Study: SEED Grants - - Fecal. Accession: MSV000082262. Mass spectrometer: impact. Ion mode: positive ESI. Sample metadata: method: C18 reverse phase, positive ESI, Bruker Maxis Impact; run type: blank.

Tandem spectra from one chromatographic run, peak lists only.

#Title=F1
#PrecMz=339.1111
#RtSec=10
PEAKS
105.0336 / 11 | 163.0771 / 8 | 215.0186 / 3 | 272.8875 / 3
276.9095 / 5 | 290.8980 / 6 | 295.9175 / 7 | 296.9157 / 6
308.9041 / 6 | 310.9073 / 4 | 313.9320 / 7 | 314.9290 / 4
337.0489 / 4 | 337.1055 / 100 | 337.1970 / 3

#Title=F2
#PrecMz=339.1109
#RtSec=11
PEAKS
105.0344 / 6 | 163.0775 / 6 | 269.9220 / 4 | 277.9084 / 3
290.8940 / 10 | 295.9207 / 6 | 296.9169 / 4 | 297.8990 / 3
299.9059 / 7 | 308.9068 / 8 | 312.9310 / 3 | 337.0406 / 3
337.1046 / 100 | 339.1137 / 3

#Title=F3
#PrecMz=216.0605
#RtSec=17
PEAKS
56.9677 / 10 | 84.9609 / 25 | 95.0506 / 23 | 105.0356 / 93
106.0408 / 6 | 106.9534 / 13 | 122.9701 / 10 | 124.9642 / 10
130.9321 / 14 | 140.9617 / 12 | 142.9769 / 17 | 150.9654 / 13
154.9980 / 6 | 156.9723 / 12 | 158.9286 / 15 | 158.9700 / 29
158.9914 / 22 | 160.9891 / 58 | 166.9577 / 8 | 168.9755 / 39
172.9878 / 7 | 174.0023 / 10 | 174.9861 / 57 | 176.9386 / 14
176.9806 / 47 | 179.0001 / 49 | 184.9704 / 28 | 189.0003 / 7
190.9952 / 20 | 194.9896 / 28 | 197.0122 / 100 | 198.9361 / 7
198.9982 / 9 | 200.9479 / 9

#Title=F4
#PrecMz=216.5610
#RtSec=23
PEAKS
77.0394 / 7 | 84.9606 / 10 | 95.0498 / 10 | 105.0338 / 65
106.0416 / 6 | 117.0024 / 8 | 130.9334 / 7 | 152.9498 / 5
156.9738 / 5 | 158.9904 / 8 | 160.9897 / 15 | 168.9739 / 13
174.9849 / 26 | 176.9356 / 8 | 176.9798 / 7 | 178.9816 / 6
179.0023 / 20 | 184.9699 / 13 | 191.9404 / 5 | 193.9484 / 5
194.9959 / 6 | 197.0126 / 65 | 198.9315 / 8 | 198.9942 / 7
200.9474 / 23 | 215.0229 / 100

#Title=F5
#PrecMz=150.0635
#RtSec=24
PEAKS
77.0411 / 21 | 86.9930 / 5 | 95.0490 / 15 | 105.0354 / 100
106.0416 / 8 | 134.9426 / 10

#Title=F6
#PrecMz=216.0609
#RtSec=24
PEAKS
77.0378 / 16 | 84.9612 / 20 | 95.0504 / 35 | 105.0346 / 95
106.0392 / 13 | 106.9566 / 12 | 116.9997 / 9 | 130.9341 / 9
140.9617 / 10 | 158.9276 / 13 | 158.9715 / 18 | 158.9892 / 16
160.9898 / 58 | 168.9736 / 15 | 170.9665 / 9 | 174.9835 / 36
176.9367 / 9 | 176.9823 / 74 | 179.0010 / 57 | 184.9705 / 19
190.9970 / 22 | 194.9518 / 16 | 194.9888 / 14 | 197.0130 / 100
198.0148 / 10 | 198.9997 / 11 | 200.9471 / 15

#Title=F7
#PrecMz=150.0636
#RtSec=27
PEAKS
77.0397 / 23 | 95.0498 / 41 | 105.0355 / 100 | 116.9323 / 7
134.9437 / 10 | 142.9861 / 8

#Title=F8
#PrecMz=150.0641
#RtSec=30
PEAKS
77.0408 / 22 | 78.0439 / 6 | 79.0002 / 5 | 95.0499 / 37
105.0378 / 100 | 106.0360 / 6 | 134.9422 / 10 | 142.9890 / 8

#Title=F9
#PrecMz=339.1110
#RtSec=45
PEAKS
105.0340 / 8 | 163.0758 / 6 | 252.9165 / 3 | 258.9607 / 5
290.9010 / 5 | 299.9026 / 4 | 308.9096 / 11 | 313.9291 / 3
337.1048 / 100 | 339.1086 / 4

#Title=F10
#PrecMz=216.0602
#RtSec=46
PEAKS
77.0401 / 7 | 84.9612 / 11 | 95.0507 / 27 | 105.0349 / 100
158.9292 / 20 | 158.9722 / 8 | 160.9924 / 19 | 176.9393 / 11
176.9818 / 11 | 179.0017 / 51 | 194.9427 / 9 | 197.0125 / 85
198.9320 / 13 | 198.9939 / 8 | 200.9489 / 25

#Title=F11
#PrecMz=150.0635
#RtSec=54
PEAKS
77.0404 / 12 | 95.0501 / 22 | 96.0546 / 5 | 105.0346 / 100
106.0375 / 9 | 134.9420 / 6 | 142.9876 / 5

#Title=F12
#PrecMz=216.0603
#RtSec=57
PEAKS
56.9675 / 8 | 77.0395 / 16 | 84.9613 / 8 | 95.0500 / 29
102.9717 / 9 | 105.0348 / 84 | 117.0012 / 14 | 158.9284 / 15
160.9899 / 22 | 174.9847 / 17 | 175.9901 / 9 | 176.9365 / 16
176.9835 / 10 | 179.0021 / 64 | 191.9454 / 10 | 193.9445 / 9
194.9478 / 26 | 197.0120 / 100 | 198.9322 / 12 | 198.9945 / 15
200.9455 / 32 | 212.9185 / 10
